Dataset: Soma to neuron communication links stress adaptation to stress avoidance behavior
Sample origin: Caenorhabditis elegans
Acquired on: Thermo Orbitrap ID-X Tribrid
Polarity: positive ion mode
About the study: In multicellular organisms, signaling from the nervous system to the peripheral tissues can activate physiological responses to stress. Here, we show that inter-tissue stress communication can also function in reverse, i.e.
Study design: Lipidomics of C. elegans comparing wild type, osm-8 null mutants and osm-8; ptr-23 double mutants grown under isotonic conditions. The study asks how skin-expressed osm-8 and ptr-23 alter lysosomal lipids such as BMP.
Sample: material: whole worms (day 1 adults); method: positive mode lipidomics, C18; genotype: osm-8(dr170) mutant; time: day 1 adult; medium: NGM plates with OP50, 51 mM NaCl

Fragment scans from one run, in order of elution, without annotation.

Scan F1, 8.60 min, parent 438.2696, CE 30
|m/z|intensidad|
|:-:|:-:|
|133.086|100|
|89.059|60|
|57.688|53|
|64.585|45|

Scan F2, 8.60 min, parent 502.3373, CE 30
|m/z|intensidad|
|:-:|:-:|
|88.112|100|
|59.060|51|
|213.267|47|
|102.127|45|
|438.332|42|

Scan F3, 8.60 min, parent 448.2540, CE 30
|m/z|intensidad|
|:-:|:-:|
|88.112|100|
|59.060|22|
|123.080|19|
|322.143|17|

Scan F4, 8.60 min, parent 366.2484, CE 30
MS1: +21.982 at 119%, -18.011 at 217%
|m/z|intensidad|
|:-:|:-:|
|219.256|100|
|223.148|94|
|295.285|91|
|269.811|86|
|160.947|81|
|88.112|78|

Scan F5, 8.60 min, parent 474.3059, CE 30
|m/z|intensidad|
|:-:|:-:|
|88.112|100|
|59.060|60|
|240.883|42|
|84.017|34|
|59.045|32|

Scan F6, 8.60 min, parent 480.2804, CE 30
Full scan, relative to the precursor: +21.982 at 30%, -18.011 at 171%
|m/z|intensidad|
|:-:|:-:|
|88.112|100|
|68.882|69|
|99.906|63|
|55.653|62|

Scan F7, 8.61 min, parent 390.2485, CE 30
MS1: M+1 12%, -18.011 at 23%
|m/z|intensidad|
|:-:|:-:|
|149.023|100|
|88.112|23|
|167.034|14|
|124.967|10|

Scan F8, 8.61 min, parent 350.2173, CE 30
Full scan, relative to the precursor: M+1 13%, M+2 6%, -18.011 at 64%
|m/z|intensidad|
|:-:|:-:|
|97.779|100|
|125.202|99|
|235.520|98|
|118.052|94|
|65.467|88|
|161.898|85|

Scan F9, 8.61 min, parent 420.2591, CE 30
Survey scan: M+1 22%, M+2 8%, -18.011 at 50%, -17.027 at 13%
|m/z|intensidad|
|:-:|:-:|
|88.112|100|
|59.060|68|
|309.032|63|

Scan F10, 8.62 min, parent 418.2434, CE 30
|m/z|intensidad|
|:-:|:-:|
|88.112|100|
|102.128|54|
|74.096|53|
|59.060|49|
|68.962|48|

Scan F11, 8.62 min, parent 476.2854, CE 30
|m/z|intensidad|
|:-:|:-:|
|88.112|100|
|410.820|70|
|59.060|64|
|92.950|58|
|266.029|57|
|73.981|52|

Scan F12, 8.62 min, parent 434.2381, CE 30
|m/z|intensidad|
|:-:|:-:|
|88.112|100|
|74.096|50|
|59.060|37|
|97.065|35|
|56.001|33|
|124.014|32|
|140.892|32|

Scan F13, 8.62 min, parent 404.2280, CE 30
|m/z|intensidad|
|:-:|:-:|
|88.112|100|
|59.060|52|
|123.080|35|
|113.667|31|
|140.484|31|
|95.241|29|
|156.453|28|

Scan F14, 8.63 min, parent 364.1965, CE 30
|m/z|intensidad|
|:-:|:-:|
|51.017|100|
|101.060|91|
|56.693|89|

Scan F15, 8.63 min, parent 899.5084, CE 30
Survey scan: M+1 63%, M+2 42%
|m/z|intensidad|
|:-:|:-:|
|400.708|100|
|159.601|99|

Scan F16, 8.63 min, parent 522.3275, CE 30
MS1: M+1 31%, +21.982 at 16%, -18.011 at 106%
|m/z|intensidad|
|:-:|:-:|
|88.112|100|
|102.127|100|
|97.065|93|
|483.180|90|
|464.148|78|
|447.119|78|
|445.681|77|

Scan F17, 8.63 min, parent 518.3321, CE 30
|m/z|intensidad|
|:-:|:-:|
|88.112|100|
|59.061|93|
|91.105|71|
|82.941|68|
|57.951|65|
|148.065|63|

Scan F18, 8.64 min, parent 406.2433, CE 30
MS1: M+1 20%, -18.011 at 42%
|m/z|intensidad|
|:-:|:-:|
|88.112|100|
|84.712|88|
|101.059|87|
|295.058|83|
|258.676|82|

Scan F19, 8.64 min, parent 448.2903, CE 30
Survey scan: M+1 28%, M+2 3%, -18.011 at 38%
|m/z|intensidad|
|:-:|:-:|
|88.112|100|
|99.044|29|
|75.056|20|
|87.294|19|
|130.461|19|
|66.180|18|

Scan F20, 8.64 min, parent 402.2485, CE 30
|m/z|intensidad|
|:-:|:-:|
|88.112|100|
|102.128|52|
|59.060|36|
|240.136|35|
|374.120|35|
|123.081|34|
|64.971|33|

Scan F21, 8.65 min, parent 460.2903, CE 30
|m/z|intensidad|
|:-:|:-:|
|102.128|100|
|159.065|92|
|119.085|88|
|88.112|88|
|370.385|48|
|168.170|45|
|355.135|44|

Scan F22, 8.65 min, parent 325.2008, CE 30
|m/z|intensidad|
|:-:|:-:|
|93.534|100|
|59.002|84|
|135.953|79|
|247.443|70|
|78.380|70|

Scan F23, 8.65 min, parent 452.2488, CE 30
|m/z|intensidad|
|:-:|:-:|
|89.060|100|
|239.149|92|
|97.919|86|
|125.060|85|
|389.060|82|
|94.126|71|

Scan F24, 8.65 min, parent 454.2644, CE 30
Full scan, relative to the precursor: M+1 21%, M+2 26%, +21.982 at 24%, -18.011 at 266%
|m/z|intensidad|
|:-:|:-:|
|88.112|100|
|383.794|81|
|421.119|78|
|376.238|66|

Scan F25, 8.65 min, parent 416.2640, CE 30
|m/z|intensidad|
|:-:|:-:|
|88.112|100|
|105.146|39|
|59.060|38|
|258.003|37|
|58.968|33|
|66.071|33|
|205.219|33|

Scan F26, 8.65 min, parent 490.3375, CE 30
|m/z|intensidad|
|:-:|:-:|
|88.112|100|
|59.060|56|
|349.970|33|
|71.060|32|

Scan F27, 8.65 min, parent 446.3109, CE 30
|m/z|intensidad|
|:-:|:-:|
|88.112|100|
|102.128|45|
|59.060|40|
|100.328|32|
|187.272|30|
|171.267|26|

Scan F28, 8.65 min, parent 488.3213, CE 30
|m/z|intensidad|
|:-:|:-:|
|88.112|100|
|335.314|47|
|275.963|45|
|95.085|42|
|155.021|41|
|53.044|40|

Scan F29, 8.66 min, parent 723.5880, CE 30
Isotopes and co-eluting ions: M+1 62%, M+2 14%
|m/z|intensidad|
|:-:|:-:|
|583.475|100|
|102.091|89|
|723.584|82|
|340.322|61|
|299.259|49|
|184.074|38|
|224.076|16|
|158.903|15|

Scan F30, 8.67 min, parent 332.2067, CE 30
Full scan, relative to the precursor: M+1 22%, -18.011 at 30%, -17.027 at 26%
|m/z|intensidad|
|:-:|:-:|
|88.112|100|
|78.270|84|
|177.485|78|
|188.930|77|
|192.504|76|
|100.837|74|
|52.752|72|
|169.087|69|
|65.605|67|
|69.216|63|

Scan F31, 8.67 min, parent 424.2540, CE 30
|m/z|intensidad|
|:-:|:-:|
|89.059|100|
|133.086|93|
|184.004|62|
|111.899|58|
|419.260|57|
|386.958|54|

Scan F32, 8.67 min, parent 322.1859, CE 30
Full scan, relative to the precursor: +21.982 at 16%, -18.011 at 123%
|m/z|intensidad|
|:-:|:-:|
|67.636|100|
|315.073|96|
|104.860|91|
|94.528|85|
|82.338|85|

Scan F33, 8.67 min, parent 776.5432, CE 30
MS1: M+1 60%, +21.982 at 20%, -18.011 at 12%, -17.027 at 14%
|m/z|intensidad|
|:-:|:-:|
|593.455|100|
|587.503|86|
|146.982|78|
|184.073|45|
|717.444|41|
|86.096|35|
|708.657|16|
|676.346|14|

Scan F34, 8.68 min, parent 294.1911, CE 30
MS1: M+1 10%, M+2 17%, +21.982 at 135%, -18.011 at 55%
|m/z|intensidad|
|:-:|:-:|
|148.343|100|
|119.257|100|
|87.161|91|
|144.549|90|

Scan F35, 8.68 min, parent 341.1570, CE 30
|m/z|intensidad|
|:-:|:-:|
|209.078|100|
|133.930|76|
|126.412|72|
|154.593|71|
|168.211|68|
|87.250|65|

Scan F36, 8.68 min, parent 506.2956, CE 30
|m/z|intensidad|
|:-:|:-:|
|88.112|100|
|401.366|34|
|74.838|33|
|97.065|31|

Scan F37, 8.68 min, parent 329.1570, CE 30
|m/z|intensidad|
|:-:|:-:|
|272.289|100|
|77.459|96|
|141.087|90|
|77.219|87|
|66.655|86|
|77.224|80|
|83.660|78|
|294.683|78|

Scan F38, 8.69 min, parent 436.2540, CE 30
|m/z|intensidad|
|:-:|:-:|
|149.023|100|
|167.035|24|
|287.952|15|
|99.044|14|
|145.873|13|
|344.842|12|
|406.697|12|
|214.754|12|

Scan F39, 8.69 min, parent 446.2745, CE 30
|m/z|intensidad|
|:-:|:-:|
|88.112|100|
|59.060|35|
|113.330|28|
|104.515|27|
|65.511|21|
|127.297|21|
|82.390|20|
|70.625|19|
|50.565|18|

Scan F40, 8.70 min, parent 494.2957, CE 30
|m/z|intensidad|
|:-:|:-:|
|176.076|100|
|117.554|91|
|59.060|91|
|58.388|83|
|211.641|80|
|250.728|80|
|77.623|79|
|119.771|75|

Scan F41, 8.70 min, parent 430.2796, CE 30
|m/z|intensidad|
|:-:|:-:|
|88.112|100|
|246.913|30|
|211.696|26|
|75.870|25|
|59.595|25|

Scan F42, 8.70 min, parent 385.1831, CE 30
|m/z|intensidad|
|:-:|:-:|
|97.065|100|
|109.065|86|
|59.060|78|
|123.080|68|
|248.301|54|

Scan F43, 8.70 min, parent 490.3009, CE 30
|m/z|intensidad|
|:-:|:-:|
|88.112|100|
|224.125|35|
|421.090|32|
|100.084|29|

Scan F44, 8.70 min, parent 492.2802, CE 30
|m/z|intensidad|
|:-:|:-:|
|102.128|100|
|88.112|69|
|489.526|38|
|93.316|33|

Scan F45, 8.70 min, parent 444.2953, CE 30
|m/z|intensidad|
|:-:|:-:|
|88.112|100|
|59.060|48|
|56.986|31|
|304.368|30|
|207.034|28|

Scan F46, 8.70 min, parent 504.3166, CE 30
|m/z|intensidad|
|:-:|:-:|
|88.112|100|
|102.127|48|
|59.060|38|
|59.931|38|
|347.946|32|
|390.914|30|

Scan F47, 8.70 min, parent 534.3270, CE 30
|m/z|intensidad|
|:-:|:-:|
|59.060|100|
|88.112|88|
|123.080|73|
|225.015|64|

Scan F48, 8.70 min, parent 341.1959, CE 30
|m/z|intensidad|
|:-:|:-:|
|327.996|100|
|87.911|81|
|102.062|76|

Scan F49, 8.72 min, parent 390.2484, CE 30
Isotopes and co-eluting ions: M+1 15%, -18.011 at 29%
|m/z|intensidad|
|:-:|:-:|
|149.023|100|
|88.112|32|
|123.080|12|
|71.086|11|

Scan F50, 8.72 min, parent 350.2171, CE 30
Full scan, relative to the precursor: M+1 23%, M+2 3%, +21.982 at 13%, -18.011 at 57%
|m/z|intensidad|
|:-:|:-:|
|100.777|100|
|81.235|97|
|67.143|82|
|332.303|81|
|332.363|81|
|64.528|79|

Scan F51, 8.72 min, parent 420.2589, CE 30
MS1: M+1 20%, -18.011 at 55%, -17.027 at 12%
|m/z|intensidad|
|:-:|:-:|
|59.060|100|
|88.112|81|
|109.101|62|
|167.900|52|
|378.032|52|

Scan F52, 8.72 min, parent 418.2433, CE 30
|m/z|intensidad|
|:-:|:-:|
|88.112|100|
|97.065|53|
|59.060|49|
|211.098|31|
|214.761|31|

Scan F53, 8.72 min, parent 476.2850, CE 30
|m/z|intensidad|
|:-:|:-:|
|59.060|100|
|88.112|95|
|52.242|90|
|83.369|88|
|196.523|88|
|261.556|87|
|105.532|85|
|64.618|84|
|51.557|78|
|66.175|78|
|64.746|74|

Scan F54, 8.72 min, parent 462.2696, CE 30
|m/z|intensidad|
|:-:|:-:|
|88.112|100|
|102.128|53|
|310.880|38|
|80.017|37|
|443.798|36|

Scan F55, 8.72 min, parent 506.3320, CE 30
|m/z|intensidad|
|:-:|:-:|
|88.112|100|
|59.060|48|
|97.065|47|
|101.059|36|
|173.855|33|
|415.225|33|

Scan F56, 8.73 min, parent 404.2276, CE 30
|m/z|intensidad|
|:-:|:-:|
|88.112|100|
|157.086|46|
|285.840|37|
|289.158|36|
|104.861|36|
|271.162|36|
|101.060|31|

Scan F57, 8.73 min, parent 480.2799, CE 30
|m/z|intensidad|
|:-:|:-:|
|88.112|100|
|355.528|94|
|58.506|94|
|134.550|73|

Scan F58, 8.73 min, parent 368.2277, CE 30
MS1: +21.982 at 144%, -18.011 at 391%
|m/z|intensidad|
|:-:|:-:|
|176.981|100|
|220.365|96|
|94.147|90|
|163.922|87|

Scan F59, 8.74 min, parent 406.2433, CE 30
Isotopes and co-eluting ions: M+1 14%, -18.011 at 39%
|m/z|intensidad|
|:-:|:-:|
|88.112|100|
|178.696|71|
|304.583|69|
|61.928|64|
|59.060|63|
|103.533|61|
|114.540|57|

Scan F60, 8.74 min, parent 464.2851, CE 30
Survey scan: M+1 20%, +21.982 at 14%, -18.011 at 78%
|m/z|intensidad|
|:-:|:-:|
|74.097|100|
|88.112|88|
|81.169|75|
|88.780|63|
|119.303|61|
|69.646|61|
|74.104|58|
